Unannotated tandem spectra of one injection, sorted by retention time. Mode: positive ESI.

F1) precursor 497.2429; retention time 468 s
86.098|0.057;97.067|0.053;107.084|0.060;109.064|0.064;135.113|0.046;159.118|0.053;164.928|0.054;167.998|0.047;189.131|0.046;214.126|0.060;228.136|0.051;240.922|0.051;270.917|0.053;297.012|0.047;336.233|0.056;345.352|0.061;396.269|0.047;400.288|0.049;407.110|0.047;458.344|0.046;495.421|0.054;497.241|1.000

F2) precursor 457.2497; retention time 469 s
95.097|0.084;99.083|0.076;125.064|0.081;147.109|0.077;160.037|0.089;160.083|0.076;169.042|0.129;189.087|0.104;190.099|0.183;225.069|1.000;226.070|0.136;227.064|0.124;233.191|0.076;256.122|0.078;261.129|0.076;277.212|0.076;304.906|0.083;339.221|0.088;384.260|0.081;396.281|0.079;400.277|0.094;454.260|0.168

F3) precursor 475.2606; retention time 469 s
117.068|0.029;123.855|0.035;129.075|0.029;136.061|0.036;159.086|0.031;163.110|0.030;167.036|0.030;169.043|0.084;185.808|0.029;189.089|0.065;190.099|0.150;191.100|0.040;197.071|0.056;199.070|0.034;202.917|0.028;225.068|1.000;226.070|0.107;227.064|0.316;228.075|0.056;233.187|0.085;431.106|0.028;451.366|0.030

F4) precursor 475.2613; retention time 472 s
169.042|0.104;171.040|0.027;175.076|0.024;189.093|0.062;190.099|0.119;207.056|0.027;225.068|1.000;226.071|0.185;227.065|0.309;228.070|0.049;233.189|0.060

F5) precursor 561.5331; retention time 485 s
90.976|0.071;97.102|0.105;132.110|0.088;201.106|0.071;280.904|0.068;287.167|0.114;291.224|0.107;292.260|1.000;293.265|0.273;295.198|0.125;295.247|0.072;296.216|0.079;302.883|0.070;310.271|0.076;313.217|0.073;317.198|0.099;321.254|0.090;467.184|0.084;520.268|0.094;521.234|0.073;524.215|0.078;559.371|0.068

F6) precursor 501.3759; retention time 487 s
123.952|0.045;146.113|0.046;162.998|0.074;164.000|0.043;167.146|0.051;185.077|0.044;205.127|0.053;232.083|0.053;233.066|0.046;314.291|0.048;316.939|0.063;341.675|0.044;368.224|0.043;387.314|0.045;409.315|0.044;415.139|0.043;438.830|0.059;442.218|0.068;482.204|0.066;498.277|0.091;499.241|0.048;501.374|1.000

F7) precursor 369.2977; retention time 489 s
108.088|0.090;121.843|0.079;122.105|0.076;124.087|0.083;148.085|0.075;161.093|0.079;175.145|0.072;233.160|0.075;234.054|0.094;241.178|0.075;244.163|0.086;259.240|0.092;267.161|0.088;317.219|0.072;324.147|0.073;327.230|0.359;328.231|0.087;331.301|0.073;351.967|0.076;367.248|0.075;367.332|0.079;369.298|1.000

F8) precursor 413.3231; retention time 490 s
84.080|0.154;96.088|0.087;97.063|0.072;98.108|0.066;123.117|0.065;129.102|0.065;133.067|0.067;135.122|0.088;171.120|0.063;180.190|0.070;186.105|0.065;214.115|0.063;284.082|0.089;294.254|0.062;299.260|0.308;300.262|0.072;300.890|0.074;327.236|0.090;367.275|0.066;371.171|0.097;373.246|0.067;413.323|1.000

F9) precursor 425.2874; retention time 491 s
84.080|0.057;109.099|0.074;124.017|0.062;125.060|0.086;129.106|0.051;147.114|0.072;170.094|0.060;181.085|0.050;222.903|0.060;237.821|0.070;251.114|0.055;273.156|0.064;281.225|0.059;299.257|0.113;324.338|0.056;327.285|0.052;342.237|0.063;342.844|0.089;379.188|0.052;423.271|0.065;423.343|0.055;425.288|1.000

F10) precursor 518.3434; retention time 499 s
86.104|0.104;150.097|0.100;171.112|0.088;175.001|0.094;195.077|0.081;210.047|0.084;222.159|0.076;251.048|0.091;254.928|0.103;255.066|0.104;257.288|0.084;259.051|0.094;263.205|0.092;284.911|0.079;344.654|0.095;385.282|0.079;431.135|0.084;491.163|0.089;515.394|0.272;515.508|0.087;516.390|0.272;518.340|1.000

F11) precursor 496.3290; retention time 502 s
82.877|0.164;85.098|0.161;109.103|0.149;111.112|0.137;113.044|0.154;133.101|0.171;185.992|0.154;189.131|0.203;215.061|0.161;226.955|0.156;237.877|0.169;289.138|0.139;301.217|0.198;359.248|0.269;367.251|0.171;377.155|0.159;391.197|0.137;413.270|0.171;493.272|0.147;494.128|0.147;494.287|0.137;496.325|1.000

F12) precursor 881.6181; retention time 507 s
89.060|0.033;183.113|0.047;278.942|0.040;286.245|0.030;379.111|0.028;381.045|0.031;492.217|0.029;498.282|0.028;535.463|0.030;561.114|0.028;600.143|0.031;608.102|0.033;609.908|0.029;637.399|0.028;645.470|0.029;658.841|0.029;758.032|0.029;863.804|0.030;867.807|0.028;878.672|0.049;879.424|0.031;881.617|1.000

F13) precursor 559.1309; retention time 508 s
46.063|0.040;169.048|0.038;177.148|0.042;223.067|0.061;226.047|0.051;226.072|0.040;227.043|0.054;256.091|0.040;266.992|0.040;268.988|0.039;289.015|0.043;299.062|0.054;301.210|0.277;302.214|0.055;355.074|0.040;357.063|0.068;359.036|0.043;488.923|0.039;519.267|0.048;541.117|0.055;557.357|0.043;559.132|1.000

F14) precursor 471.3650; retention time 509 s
123.047|0.091;133.097|0.073;135.028|0.078;141.079|0.087;153.095|0.089;175.967|0.071;177.143|0.074;183.062|0.072;235.074|0.089;236.035|0.076;261.128|0.078;267.073|0.067;275.197|0.077;290.254|0.085;340.188|0.078;343.743|0.071;375.250|0.072;379.308|0.103;431.329|0.077;465.136|0.086;469.343|0.090;471.366|1.000

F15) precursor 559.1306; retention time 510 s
97.069|0.088;107.084|0.076;158.973|0.082;184.888|0.106;201.089|0.091;220.010|0.078;229.020|0.078;234.114|0.088;256.820|0.088;266.258|0.078;273.169|0.079;285.018|0.083;301.210|0.512;301.262|0.096;302.215|0.132;351.191|0.077;358.063|0.090;384.276|0.078;461.256|0.082;463.034|0.082;557.108|0.077;559.133|1.000

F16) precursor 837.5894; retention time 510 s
81.072|0.048;86.098|0.046;130.064|0.048;205.078|0.049;244.091|0.062;261.151|0.068;285.241|0.096;286.249|0.050;299.264|0.096;315.129|0.046;330.057|0.049;343.198|0.048;437.192|0.100;509.325|0.057;515.251|0.048;538.487|0.071;544.319|0.050;578.332|0.050;626.340|0.048;676.609|0.047;833.651|0.049;837.589|1.000

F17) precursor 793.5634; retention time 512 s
124.081|0.021;135.099|0.017;163.001|0.021;175.114|0.022;175.143|0.018;198.974|0.024;245.055|0.020;250.969|0.017;272.982|0.049;315.194|0.020;360.986|0.017;407.334|0.029;412.002|0.021;413.327|0.019;467.803|0.018;495.439|0.019;523.478|0.019;583.406|0.020;616.217|0.023;739.441|0.053;775.508|0.019;793.565|1.000

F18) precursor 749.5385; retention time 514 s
115.076|0.011;129.055|0.010;134.087|0.010;146.091|0.011;173.120|0.010;182.119|0.011;194.999|0.012;202.898|0.010;218.151|0.011;235.092|0.012;414.288|0.013;419.252|0.013;427.153|0.010;473.971|0.010;516.335|0.011;613.846|0.012;691.238|0.010;712.133|0.011;746.997|0.010;747.413|0.011;747.858|0.010;749.539|1.000

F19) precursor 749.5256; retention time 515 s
135.005|0.017;147.128|0.016;172.987|0.017;181.003|0.018;190.116|0.016;208.991|0.016;218.940|0.017;264.108|0.016;299.186|0.016;313.191|0.019;341.963|0.017;342.721|0.021;370.955|0.015;391.244|0.018;407.087|0.017;419.197|0.017;420.248|0.022;424.165|0.016;437.189|0.020;685.063|0.021;747.440|0.017;749.525|1.000

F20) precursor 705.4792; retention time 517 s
123.121|0.009;146.120|0.009;197.156|0.010;205.137|0.009;228.138|0.010;237.186|0.009;285.167|0.009;291.207|0.010;315.206|0.012;323.249|0.009;327.210|0.018;345.223|0.021;351.234|0.016;352.233|0.009;353.246|0.011;379.272|0.010;435.224|0.009;440.215|0.011;465.167|0.009;522.995|0.011;544.232|0.009;705.479|1.000

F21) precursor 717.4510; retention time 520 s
83.082|0.037;109.098|0.033;111.116|0.022;115.034|0.022;138.133|0.021;164.093|0.024;176.988|0.047;194.999|1.000;196.004|0.044;197.001|0.029;438.275|0.027;475.229|0.028;523.457|0.140;524.460|0.059;524.511|0.027;545.444|0.034;546.459|0.026;565.332|0.031;577.503|0.020;714.968|0.037;715.425|0.023;717.447|0.126

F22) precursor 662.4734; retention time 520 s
95.083|0.031;111.127|0.031;115.071|0.054;164.916|0.029;177.109|0.035;184.889|0.036;198.853|0.029;199.097|0.029;301.204|0.032;351.187|0.029;359.197|0.032;380.190|0.031;445.252|0.029;447.041|0.030;512.661|0.030;524.471|0.030;563.287|0.030;583.373|0.036;628.392|0.031;645.429|0.030;659.596|0.038;662.474|1.000

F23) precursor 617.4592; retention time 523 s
90.063|0.015;119.014|0.012;138.053|0.013;186.079|0.021;203.113|0.015;206.966|0.013;227.996|0.013;264.940|0.016;305.136|0.014;321.240|0.014;325.010|0.015;331.949|0.016;406.328|0.013;415.970|0.013;477.167|0.013;498.233|0.013;522.955|0.014;524.329|0.014;540.006|0.048;558.010|0.017;597.307|0.015;617.459|1.000

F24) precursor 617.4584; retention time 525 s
159.041|0.037;204.086|0.043;213.054|0.033;217.083|0.033;226.976|0.038;240.854|0.034;268.068|0.035;284.814|0.037;289.003|0.039;321.236|0.061;405.776|0.034;411.982|0.033;428.301|0.038;477.994|0.036;480.264|0.034;525.345|0.040;540.011|0.047;540.713|0.044;544.480|0.033;554.885|0.037;557.165|0.037;617.460|1.000

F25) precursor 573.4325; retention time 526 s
96.920|0.017;144.084|0.017;196.959|0.017;220.105|0.016;229.084|0.016;237.154|0.020;256.935|0.016;341.243|0.018;360.982|0.017;368.965|0.018;435.352|0.016;442.775|0.016;469.800|0.019;472.156|0.018;506.320|0.021;513.380|0.017;523.469|0.018;547.355|0.016;558.959|0.017;570.544|0.020;571.151|0.016;573.434|1.000

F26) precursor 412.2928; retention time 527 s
67.896|0.115;95.072|0.112;123.114|0.098;129.102|0.103;130.088|0.139;148.977|0.103;174.037|0.128;184.893|0.117;214.251|0.159;217.206|0.120;242.281|0.163;243.284|0.168;266.082|0.151;281.115|0.101;283.102|0.109;299.257|0.588;300.259|0.139;300.899|0.133;301.115|0.223;302.125|0.147;328.225|0.114;410.472|1.000

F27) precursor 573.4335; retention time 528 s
111.112|0.034;166.097|0.037;177.116|0.035;184.889|0.058;223.090|0.039;233.078|0.036;250.135|0.038;285.089|0.035;293.300|0.036;301.196|0.059;302.710|0.040;314.336|0.039;318.257|0.039;319.230|0.037;371.179|0.035;429.292|0.038;453.328|0.037;529.398|0.037;538.512|0.047;570.386|0.042;570.450|0.035;573.433|1.000

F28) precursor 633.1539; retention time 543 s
168.105|0.053;169.052|0.044;195.008|0.044;223.062|0.066;224.063|0.058;225.060|0.051;233.176|0.041;281.052|0.043;282.057|0.056;283.054|0.060;303.018|0.056;329.248|0.106;330.253|0.043;355.070|0.051;357.069|0.109;358.225|0.044;359.052|0.062;438.286|0.048;475.787|0.042;630.432|0.049;631.456|0.067;633.154|1.000

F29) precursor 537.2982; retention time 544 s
105.069|0.057;127.074|0.052;138.051|0.054;153.085|0.055;184.214|0.057;226.947|0.054;233.076|0.052;252.860|0.054;256.259|0.079;283.253|0.059;284.286|0.110;292.097|0.058;311.250|0.058;311.287|0.108;398.960|0.059;408.217|0.052;426.401|0.057;495.192|0.054;498.453|0.053;509.880|0.064;535.314|0.145;537.299|1.000

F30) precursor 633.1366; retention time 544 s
117.093|0.191;123.119|0.154;124.078|0.173;125.059|0.154;146.971|0.168;159.140|0.154;195.004|0.150;223.071|0.159;226.944|0.180;266.986|0.164;300.053|0.251;315.190|0.166;327.215|0.152;329.233|0.422;334.282|0.154;335.057|0.237;354.324|0.171;410.256|0.180;523.676|0.159;583.389|0.154;631.425|0.242;633.136|1.000

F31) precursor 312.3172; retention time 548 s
83.913|0.110;86.930|0.082;88.068|0.082;91.052|0.130;98.093|0.112;108.059|0.083;146.068|0.085;150.086|0.088;156.069|0.112;159.152|0.085;172.107|0.083;193.042|0.092;198.127|0.095;198.889|0.081;200.079|0.086;208.937|0.082;212.191|0.113;256.135|0.091;256.254|0.083;275.269|0.081;299.040|0.115;312.318|1.000

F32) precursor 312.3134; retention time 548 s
88.072|0.088;99.083|0.091;102.091|0.156;104.047|0.078;111.074|0.102;111.112|0.090;114.085|0.083;125.108|0.113;135.110|0.081;141.069|0.079;148.087|0.082;149.123|0.078;156.072|0.082;162.057|0.087;187.177|0.098;208.090|0.073;230.130|0.087;295.123|0.083;297.023|0.075;298.042|0.154;305.860|0.079;312.313|1.000

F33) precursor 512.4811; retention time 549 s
88.073|0.147;95.085|0.082;101.066|0.075;102.087|0.166;208.983|0.107;221.990|0.106;239.080|0.073;253.868|0.093;256.254|0.889;256.305|0.075;257.257|0.248;271.216|0.158;274.263|0.112;283.251|1.000;284.258|0.186;299.248|0.079;327.213|0.077;331.226|0.077;396.922|0.071;466.336|0.085;510.221|0.071;512.480|0.593

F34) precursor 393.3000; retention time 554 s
63.914|0.030;94.065|0.030;113.003|0.036;121.027|0.050;140.046|0.032;149.025|1.000;149.068|0.031;150.029|0.132;151.029|0.033;173.836|0.029;184.889|0.028;198.993|0.031;281.174|0.031;282.175|0.030;283.127|0.030;324.324|0.030;336.057|0.035;349.319|0.032;360.056|0.033;390.256|0.029;391.320|0.033;393.302|0.117

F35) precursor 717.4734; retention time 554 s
96.089|0.036;137.064|0.038;153.111|0.032;176.997|0.048;195.005|1.000;196.008|0.093;239.243|0.040;255.152|0.035;259.181|0.033;299.258|0.036;311.694|0.037;401.202|0.041;413.261|0.039;448.258|0.034;493.259|0.036;523.474|0.233;524.479|0.055;545.456|0.058;546.460|0.048;616.069|0.034;670.444|0.039;717.471|0.148

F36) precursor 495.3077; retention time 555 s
101.073|0.029;109.074|0.033;121.013|0.029;180.044|0.032;184.890|0.073;185.900|0.025;200.245|0.031;213.092|0.026;231.086|0.027;249.062|0.025;262.149|0.025;264.892|0.029;270.323|0.032;298.355|0.025;314.046|0.029;324.234|0.025;359.279|0.038;377.192|0.026;380.981|0.028;403.191|0.026;492.300|0.029;495.307|1.000

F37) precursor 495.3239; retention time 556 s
89.044|0.080;117.095|0.076;135.004|0.076;137.061|0.083;162.918|0.073;164.941|0.074;166.100|0.073;184.901|0.132;197.205|0.085;221.167|0.072;227.083|0.082;237.132|0.073;270.169|0.076;351.276|0.081;368.212|0.072;369.380|0.080;390.744|0.072;443.801|0.090;449.304|0.094;493.274|0.082;493.527|0.076;495.323|1.000

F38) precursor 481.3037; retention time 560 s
105.076|0.131;136.063|0.129;140.071|0.120;149.021|0.113;168.118|0.103;184.895|0.261;209.017|0.122;226.264|0.103;227.078|0.129;298.891|0.120;305.255|0.122;308.009|0.098;311.224|0.103;322.887|0.102;347.342|0.122;378.205|0.109;411.208|0.122;441.342|0.098;443.303|0.107;464.508|0.100;478.387|0.096;481.301|1.000

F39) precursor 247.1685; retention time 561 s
83.055|0.077;84.071|0.083;98.043|0.097;107.059|0.169;124.064|0.088;124.088|1.000;125.092|0.089;148.087|0.273;149.086|0.076;161.066|0.058;165.111|0.077;174.087|0.070;189.113|0.062;190.065|0.068;199.110|0.056;206.088|0.065;207.125|0.095;217.116|0.086;218.100|0.059;222.089|0.071;229.105|0.065;230.144|0.067

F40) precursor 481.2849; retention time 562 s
116.991|0.073;122.035|0.068;140.071|0.083;171.087|0.114;175.062|0.086;198.088|0.088;199.136|0.116;199.987|0.096;221.004|0.085;225.109|0.095;225.885|0.075;226.953|0.078;242.849|0.073;242.880|0.088;289.101|0.078;311.317|0.076;341.368|0.088;381.330|0.080;410.467|0.069;435.345|0.069;478.372|0.095;481.283|1.000

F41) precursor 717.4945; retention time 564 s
95.090|0.052;109.105|0.056;137.118|0.040;137.134|0.044;146.101|0.057;177.000|0.048;195.011|1.000;196.019|0.052;197.016|0.047;401.214|0.075;409.280|0.049;475.264|0.041;496.861|0.047;523.493|0.217;524.497|0.079;545.475|0.042;546.482|0.040;567.417|0.040;670.484|0.040;713.463|0.046;715.045|0.043;717.496|0.119

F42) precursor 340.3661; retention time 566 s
88.077|0.093;93.072|0.076;96.021|0.053;100.115|0.060;110.112|0.050;111.120|0.058;114.094|0.048;116.108|0.046;140.071|0.073;153.024|0.049;177.175|0.058;184.898|0.083;200.127|0.044;284.305|0.080;294.085|0.049;297.312|0.055;298.177|0.049;308.149|0.059;321.322|0.055;325.266|0.053;338.343|0.109;340.368|1.000

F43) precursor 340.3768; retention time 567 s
83.088|0.063;86.037|0.064;88.079|0.145;97.073|0.068;118.049|0.067;123.131|0.063;135.126|0.059;149.145|0.080;156.145|0.071;160.122|0.063;165.172|0.062;175.132|0.061;184.140|0.063;186.193|0.059;202.047|0.068;203.079|0.074;230.159|0.065;296.314|0.088;300.163|0.074;321.308|0.066;338.365|0.083;340.378|1.000

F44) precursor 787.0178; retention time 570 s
109.071|0.197;117.089|0.141;146.087|0.155;157.096|0.235;173.106|0.188;175.125|0.158;233.168|0.227;244.166|0.159;351.714|0.151;380.226|0.202;380.738|0.143;389.247|0.140;447.280|0.150;467.297|0.135;487.301|0.139;496.320|0.167;525.329|0.278;554.360|0.168;583.368|0.202;699.470|0.145;783.761|0.182;787.019|1.000

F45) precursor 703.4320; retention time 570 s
146.087|0.151;175.129|0.158;184.880|0.140;186.117|0.119;194.997|1.000;196.001|0.151;233.177|0.180;266.992|0.116;285.001|0.227;298.074|0.122;299.052|0.184;355.059|0.405;359.021|0.159;409.257|0.144;438.266|0.139;461.213|0.116;496.317|0.146;509.438|0.218;525.332|0.115;583.365|0.112;641.412|0.127;703.437|0.236

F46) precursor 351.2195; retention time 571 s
98.912|0.247;104.983|0.263;116.102|0.247;126.051|0.243;128.083|0.206;148.072|0.215;168.078|0.235;202.037|0.239;213.090|0.235;230.121|0.393;236.102|0.255;254.134|0.239;259.054|0.275;277.122|0.227;277.165|0.316;284.271|1.000;294.218|0.223;305.150|0.227;315.152|0.215;319.177|0.296;331.134|0.227;337.108|0.211

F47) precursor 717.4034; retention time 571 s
95.076|0.065;109.092|0.079;123.109|0.041;131.077|0.071;137.140|0.045;187.100|0.045;194.986|1.000;195.986|0.106;197.768|0.041;233.179|0.042;286.835|0.041;313.173|0.088;322.167|0.041;322.195|0.041;371.196|0.051;429.232|0.042;455.258|0.041;523.425|0.224;524.433|0.046;545.403|0.049;634.355|0.053;717.405|0.133

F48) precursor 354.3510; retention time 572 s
80.945|0.062;100.067|0.060;103.046|0.068;123.077|0.060;124.082|0.067;126.065|0.068;153.123|0.066;161.091|0.060;172.083|0.065;175.030|0.062;199.064|0.069;231.124|0.071;284.278|0.689;284.335|0.066;285.280|0.122;286.285|0.122;297.133|0.070;312.066|0.078;326.318|0.064;349.217|0.073;352.274|0.064;354.352|1.000

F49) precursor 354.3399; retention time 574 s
114.079|0.120;123.113|0.102;125.048|0.100;136.034|0.086;137.114|0.084;166.030|0.089;213.145|0.095;218.936|0.094;248.265|0.088;257.166|0.086;284.269|0.767;293.083|0.095;295.874|0.105;306.102|0.088;309.163|0.094;315.105|0.097;316.204|0.094;324.138|0.095;339.198|0.133;341.142|0.103;352.260|0.095;354.340|1.000

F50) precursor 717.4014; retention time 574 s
95.089|0.052;117.080|0.069;144.062|0.057;163.993|0.079;177.101|0.065;183.089|0.062;194.986|1.000;195.987|0.092;344.690|0.053;377.209|0.064;378.206|0.059;425.231|0.054;443.869|0.077;447.246|0.096;523.427|0.208;524.429|0.090;537.652|0.059;545.412|0.093;546.419|0.055;583.333|0.055;649.904|0.059;717.411|0.141

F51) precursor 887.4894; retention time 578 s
99.035|0.032;144.067|0.032;146.081|0.033;166.116|0.041;194.982|0.070;199.112|0.041;267.151|0.035;299.235|0.062;300.231|0.036;321.030|0.036;435.235|0.038;435.920|0.038;447.273|0.036;482.275|0.035;645.291|0.129;646.283|0.096;756.527|0.033;836.997|0.035;841.835|0.034;853.543|0.035;885.441|0.043;887.492|1.000

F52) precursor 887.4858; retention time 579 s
109.015|0.065;115.068|0.068;145.109|0.069;339.102|0.069;397.136|0.065;406.083|0.069;437.317|0.063;468.276|0.075;484.270|0.076;492.732|0.068;564.320|0.061;574.357|0.061;584.337|0.093;645.282|0.072;671.386|0.115;679.720|0.078;820.883|0.063;841.506|0.065;853.522|0.061;862.863|0.067;885.951|0.076;887.486|1.000

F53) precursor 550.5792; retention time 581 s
107.961|0.061;149.014|0.067;174.110|0.070;181.074|0.082;184.014|0.068;184.874|0.093;202.871|0.064;211.185|0.061;214.229|0.061;245.049|0.081;264.040|0.060;267.163|0.060;272.928|0.068;278.905|0.071;291.194|0.060;306.005|0.067;326.196|0.069;333.115|0.062;399.167|0.074;407.174|0.068;457.117|0.060;550.577|1.000

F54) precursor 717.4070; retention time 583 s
117.081|0.109;133.076|0.122;166.112|0.101;177.094|0.128;194.986|1.000;195.991|0.101;313.257|0.105;351.188|0.125;375.210|0.105;380.208|0.156;425.894|0.108;432.739|0.099;438.266|0.140;447.256|0.125;523.424|0.282;525.302|0.116;554.322|0.122;555.306|0.105;633.902|0.101;641.376|0.115;715.422|0.105;717.401|0.292

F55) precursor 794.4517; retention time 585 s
124.066|0.310;157.084|0.385;175.094|0.275;175.117|0.299;186.104|0.242;267.146|0.338;273.161|0.277;302.167|0.261;331.176|0.248;350.679|0.290;351.692|0.240;380.206|0.508;389.214|0.259;396.889|0.272;409.719|0.292;438.242|0.290;467.260|0.277;525.794|0.268;554.323|0.312;563.312|0.237;583.351|0.233;794.447|1.000

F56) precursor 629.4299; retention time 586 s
147.084|0.165;157.111|0.122;173.089|0.156;175.117|0.131;184.871|0.178;244.931|0.129;371.145|0.147;389.211|0.145;409.231|0.191;430.229|0.122;438.256|0.134;447.243|0.156;467.270|0.122;487.266|0.163;496.291|0.174;516.795|0.123;525.286|0.158;554.113|0.160;555.318|0.125;612.833|0.152;621.350|0.123;629.433|1.000

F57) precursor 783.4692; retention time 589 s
108.075|0.343;109.066|0.354;124.073|0.363;175.113|0.250;177.104|0.288;186.107|0.261;190.109|0.281;302.175|0.226;409.230|0.210;410.727|0.224;447.259|0.241;467.264|0.224;496.297|0.290;496.788|0.239;518.298|0.270;525.315|0.265;583.841|0.243;612.356|0.239;670.395|0.206;670.900|0.305;699.424|0.365;783.471|1.000

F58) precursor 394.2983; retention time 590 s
133.071|0.006;134.080|0.148;135.082|0.018;322.212|0.036;323.222|0.034;324.225|0.016;379.276|0.005;394.299|1.000

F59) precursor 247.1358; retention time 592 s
84.994|0.137;97.055|0.088;107.047|0.155;107.071|0.119;113.956|0.132;124.071|1.000;125.074|0.428;134.040|0.092;135.067|0.112;148.068|0.498;149.074|0.262;150.042|0.099;161.111|0.097;163.044|0.087;163.080|0.094;165.098|0.123;173.000|0.114;174.071|0.103;181.135|0.088;207.099|0.099;210.177|0.078;219.085|0.099

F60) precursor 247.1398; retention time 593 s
95.073|0.059;120.077|0.071;124.073|1.000;125.077|0.092;132.080|0.120;133.087|0.069;148.073|0.204;149.012|0.051;149.077|0.072;150.066|0.063;164.964|0.065;165.102|0.045;176.064|0.075;190.102|0.075;191.098|0.088;191.117|0.063;197.060|0.059;206.048|0.071;230.131|0.064;234.099|0.075

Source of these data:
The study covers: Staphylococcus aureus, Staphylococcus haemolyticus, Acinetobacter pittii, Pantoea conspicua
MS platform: maXis
Method: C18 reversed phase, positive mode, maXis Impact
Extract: 50% methanol
Material: bacterial isolate extract
Data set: Metabolome vs Metagenome Project
Repository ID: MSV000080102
